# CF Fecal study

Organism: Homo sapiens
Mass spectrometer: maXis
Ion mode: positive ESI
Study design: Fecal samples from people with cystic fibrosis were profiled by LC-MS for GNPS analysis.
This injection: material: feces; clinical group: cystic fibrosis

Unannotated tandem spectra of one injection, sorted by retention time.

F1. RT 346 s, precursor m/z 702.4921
288.291	100
270.279	37
289.294	18
702.494	8
271.282	6
240.268	5
252.268	4
415.216	3
119.085	2

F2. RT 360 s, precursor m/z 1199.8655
415.283	100
807.576	49
416.285	27
808.578	23
433.293	10
809.581	6
417.289	4
434.296	3

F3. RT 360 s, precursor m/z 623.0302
357.279	100
623.032	59
358.279	55
540.006	49
413.971	20
475.998	18
477.987	17
331.956	16
393.967	15
437.198	14

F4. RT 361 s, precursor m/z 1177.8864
357.282	100
785.595	73
358.284	66
786.598	62
375.290	23
339.268	19
787.599	16
359.285	9
376.292	6
340.272	5

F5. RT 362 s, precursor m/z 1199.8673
415.284	100
807.574	46
416.286	26
808.578	21
433.292	11
809.579	6
417.287	4
434.295	3

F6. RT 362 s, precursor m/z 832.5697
440.278	100
299.258	38
441.280	24
300.262	6
442.286	5
422.267	4
268.264	3
423.268	2
379.226	2
155.011	2

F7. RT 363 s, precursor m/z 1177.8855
357.280	100
785.592	38
786.595	24
358.283	21
375.289	7
787.597	6
339.268	5
359.285	3
376.292	2

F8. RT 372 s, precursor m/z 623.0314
623.031	100
540.004	84
322.270	71
393.967	42
455.987	34
331.955	32
475.992	30
413.969	26
477.985	24
558.013	19

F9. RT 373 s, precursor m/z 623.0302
623.033	100
540.007	56
413.976	36
455.989	35
393.971	32
558.014	31
477.994	31
415.967	27
475.993	26
322.271	25

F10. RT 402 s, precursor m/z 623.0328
623.033	100
540.004	67
477.986	44
558.018	33
393.970	30
373.963	25
415.967	23
289.944	22
455.987	20
351.962	20

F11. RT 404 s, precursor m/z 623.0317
623.032	100
540.007	57
477.986	54
455.982	40
475.993	38
393.968	26
413.973	26
351.961	23
411.979	23
288.931	22

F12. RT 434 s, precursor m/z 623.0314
623.028	100
540.003	82
477.986	81
558.014	53
329.953	35
541.012	33
287.942	31
289.947	31
415.965	31
125.991	30

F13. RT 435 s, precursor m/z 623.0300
623.032	100
477.988	84
540.003	78
455.986	57
329.960	46
475.987	39
558.019	39
415.978	38
393.973	37
541.011	36

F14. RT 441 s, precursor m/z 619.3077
619.307	100
413.977	65
540.000	46
455.989	41
477.992	41
393.968	36
475.992	35
416.944	31
558.011	27
499.363	23

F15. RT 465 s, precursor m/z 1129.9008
359.295	100
753.602	33
360.298	24
754.606	14
341.284	12
735.592	8
323.274	5
755.609	5
149.132	4
342.287	4

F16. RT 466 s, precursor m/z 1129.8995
359.295	100
753.603	49
360.296	39
754.607	19
341.281	17
149.134	14
263.202	10
169.119	9
163.148	9
249.185	9

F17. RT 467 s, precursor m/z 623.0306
623.033	100
540.004	81
393.974	25
558.016	22
477.992	22

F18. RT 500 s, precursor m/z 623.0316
540.003	100
623.030	93
477.989	59
455.986	52
558.019	44
415.976	39
393.970	35
373.965	33
206.965	29
332.932	28

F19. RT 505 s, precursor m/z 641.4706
343.222	100
344.222	26
322.244	11
344.259	9
361.180	8
349.271	7
274.068	7
361.246	7
321.238	5
220.034	5

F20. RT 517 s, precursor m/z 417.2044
297.163	100
417.205	92
299.163	48
343.170	42
298.162	37
325.158	16
327.159	15
345.166	14
145.008	12
401.192	11

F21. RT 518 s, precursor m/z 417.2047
297.163	100
417.207	56
299.162	36
343.169	35
345.168	21
325.156	17
399.199	15
186.044	11
344.168	11
298.162	7

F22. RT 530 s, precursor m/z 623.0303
540.005	100
455.985	95
623.027	90
477.994	80
393.970	55
558.016	54
413.977	52
290.927	40
333.944	39
621.466	37

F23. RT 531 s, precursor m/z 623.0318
623.033	100
540.006	44
558.015	41
290.924	33
475.995	30
393.971	26
333.947	22
351.958	22
248.911	21
416.961	20

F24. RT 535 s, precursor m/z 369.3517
367.245	100
339.159	10
369.351	9
303.145	8
149.131	8
367.173	8
321.159	8
147.117	7
305.141	7
350.167	6

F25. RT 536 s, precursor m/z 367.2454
367.245	100
365.267	16
319.156	8
321.154	6
301.143	5
229.178	5
299.138	4
283.134	3
243.078	3
320.158	3

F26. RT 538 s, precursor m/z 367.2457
367.244	100
342.167	15
319.149	13
365.267	12
339.161	11
299.132	8
365.141	7
229.172	5
320.159	5

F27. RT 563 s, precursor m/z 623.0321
623.028	100
475.994	45
540.003	36
331.958	32
413.977	24
478.987	24
289.944	23
352.944	23
477.989	21
325.275	18

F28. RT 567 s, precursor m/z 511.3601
511.361	100
142.026	12
369.351	7
171.063	6
508.574	6
339.282	5
147.116	5
509.588	4
115.035	4

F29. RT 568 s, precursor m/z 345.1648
343.169	100
345.167	51
297.161	20
299.161	16
159.022	12
325.154	11
327.294	10
241.104	10
163.016	9
215.092	8

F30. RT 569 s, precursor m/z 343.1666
343.168	100
297.163	32
163.017	10
325.156	10
145.008	10
298.165	8
299.163	8
187.054	7
149.002	6
241.102	5

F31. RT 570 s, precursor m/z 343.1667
343.169	100
325.160	22
297.163	20
159.023	17
186.047	12
145.007	11
299.160	9
298.166	8
135.990	8
227.089	8

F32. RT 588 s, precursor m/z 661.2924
659.285	100
661.294	25
351.230	8
659.405	5

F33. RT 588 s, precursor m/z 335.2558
335.256	100

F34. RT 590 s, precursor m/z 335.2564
335.256	100
333.276	2

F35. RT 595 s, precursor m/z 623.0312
623.037	100
540.008	60
373.961	31
477.984	29
415.981	28
393.971	26
125.994	24
558.015	24
457.978	20
519.992	19

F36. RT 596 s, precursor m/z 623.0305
623.027	100
540.007	73
353.955	58
475.994	52
478.992	46
558.021	38
351.962	28
289.944	23
393.969	22
245.933	21

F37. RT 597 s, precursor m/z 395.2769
395.277	100
393.295	10
313.164	5
347.190	4
331.181	4
174.988	4
189.004	3
350.200	3
315.163	3
333.179	3

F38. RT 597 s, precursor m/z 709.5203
709.521	100
566.549	20
365.305	11
184.072	8
282.275	6
313.278	5
706.590	5
567.541	4
340.325	4
568.560	3

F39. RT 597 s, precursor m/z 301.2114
258.251	100
301.211	38
257.249	19
276.262	18
240.240	17
275.262	10
259.255	10
277.262	7
239.235	6
125.131	3

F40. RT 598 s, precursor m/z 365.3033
365.303	100
363.285	24

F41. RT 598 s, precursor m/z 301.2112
258.252	100
301.210	39
257.248	34
240.239	18
259.254	16
239.236	15
276.263	14
275.259	11
151.149	6
241.244	6

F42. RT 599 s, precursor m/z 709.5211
709.520	100
365.302	60
366.308	16
184.074	13
566.551	13
313.275	12
567.551	8
706.592	7
243.084	5
367.300	5

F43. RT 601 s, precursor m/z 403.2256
403.226	100
329.188	52
331.188	14
177.014	11
189.033	10
313.198	9
175.016	9
231.079	8
173.000	8
243.114	8

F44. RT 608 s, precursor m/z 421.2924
421.291	100
419.333	18
418.331	11
151.076	8
137.058	6
401.160	5
191.105	3
403.355	3

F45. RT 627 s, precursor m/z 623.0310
540.009	100
289.942	72
623.031	72
269.937	64
393.972	62
455.989	58
331.952	56
558.022	53
415.973	49
352.949	40

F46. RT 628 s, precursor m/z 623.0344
623.035	100
540.002	95
475.984	68
558.017	48
455.990	39
477.002	39
457.975	39
411.986	37
477.996	29
291.937	28

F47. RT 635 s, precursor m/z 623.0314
623.031	100
540.004	89
411.981	48
415.967	45
138.056	41
475.997	38
477.990	34
393.970	33
413.980	30
331.958	27

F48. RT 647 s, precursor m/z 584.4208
299.140	100
286.132	26
300.143	17
584.426	14
109.102	13
221.154	10
271.109	9
504.360	9
119.087	9
302.160	8

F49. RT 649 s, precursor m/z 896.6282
572.524	100
573.527	40
554.513	40
282.278	38
300.287	22
264.269	16
555.518	14
265.251	12
536.501	11
574.533	9

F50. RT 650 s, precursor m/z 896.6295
572.525	100
282.279	41
554.514	32
573.526	32
555.517	18
300.290	16
264.269	12
574.527	8
272.259	8
536.501	7

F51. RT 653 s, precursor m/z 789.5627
789.562	100
358.283	22
184.074	21
415.278	15
357.277	12
423.306	12
397.271	8
768.585	6
714.538	6
398.273	6

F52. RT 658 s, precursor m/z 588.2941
301.155	100
588.294	26
288.146	23
302.158	20
273.159	6
289.149	4
273.124	4
229.133	4
299.135	3
303.161	3

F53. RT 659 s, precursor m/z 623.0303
540.008	100
623.027	86
477.989	69
475.991	65
558.014	60
393.971	49
331.954	36
371.974	28
289.941	26
288.929	24

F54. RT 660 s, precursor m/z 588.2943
301.154	100
588.294	33
288.147	31
302.158	18
273.123	9
289.150	8
273.160	5
229.133	5
299.138	4
303.162	4

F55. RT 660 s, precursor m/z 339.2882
298.310	100
339.287	27
299.311	16

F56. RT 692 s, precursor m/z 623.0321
623.032	100
540.009	90
413.976	39
558.014	38
331.953	34
313.275	33
287.945	32
339.298	32
451.346	31
475.994	31

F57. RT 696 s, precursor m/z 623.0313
623.029	100
540.006	82
264.272	72
393.971	58
313.275	55
455.983	47
367.324	42
247.934	40
269.936	39
413.973	39

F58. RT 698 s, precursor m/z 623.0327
623.027	100
540.004	84
264.267	60
455.981	44
313.273	38
604.601	35
475.986	33
413.976	30
393.970	28
236.237	27

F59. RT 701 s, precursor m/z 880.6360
556.530	100
538.519	48
557.534	36
284.296	21
539.524	20
272.259	20
520.506	12
558.532	10
285.299	8
266.285	8

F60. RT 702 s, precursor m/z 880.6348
556.528	100
538.520	70
557.534	39
539.521	21
284.294	20
272.257	16
266.285	10
718.578	9
267.285	8
285.301	6

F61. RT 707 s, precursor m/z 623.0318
623.029	100
477.992	93
475.997	84
604.610	71
264.265	67
236.235	48
540.007	41
393.975	39
619.375	37
558.020	36

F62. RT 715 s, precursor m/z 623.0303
623.031	100
558.021	76
393.963	48
540.007	45
333.953	42
395.968	40
349.961	34
287.947	33
413.974	33
331.960	32

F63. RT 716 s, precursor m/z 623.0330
623.036	100
540.001	98
621.431	92
477.989	58
351.963	55
619.360	39
395.963	35
393.970	33
353.957	33
264.267	33

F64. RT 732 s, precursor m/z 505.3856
505.384	100
256.263	68
284.296	51
466.494	18
503.282	17
165.094	13

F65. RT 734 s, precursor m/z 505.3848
256.262	100
284.297	48
505.387	37
503.279	18
270.314	15
165.096	15

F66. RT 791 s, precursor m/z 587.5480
587.549	100
357.284	5

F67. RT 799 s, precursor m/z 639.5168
639.518	100
353.264	10
357.280	10
147.116	7
358.277	5
264.272	5

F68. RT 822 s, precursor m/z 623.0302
623.029	100
540.005	88
477.990	64
558.017	52
455.986	49
413.977	48
292.921	42
329.959	40
393.975	36
331.950	27

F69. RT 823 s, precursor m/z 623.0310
623.033	100
540.005	79
477.990	50
558.019	41
393.966	37
291.941	32
331.951	30
373.967	28
287.945	26
250.905	21

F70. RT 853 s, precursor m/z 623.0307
623.030	100
540.005	82
558.015	41
415.966	39
477.986	38
455.987	35
331.949	30
475.990	29
413.973	23
125.989	22

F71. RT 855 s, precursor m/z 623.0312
623.032	100
540.004	79
393.972	65
477.990	42
413.977	31
558.010	29
455.988	22
475.992	22
373.967	22
331.952	18

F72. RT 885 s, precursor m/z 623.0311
623.032	100
540.007	99
393.970	92
413.973	61
477.982	59
558.016	55
331.956	52
455.988	46
290.927	42
291.934	40

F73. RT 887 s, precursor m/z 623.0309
540.006	100
623.032	83
393.970	55
331.952	31
455.988	28
558.014	25
477.989	24
475.993	21
415.972	18
541.005	16
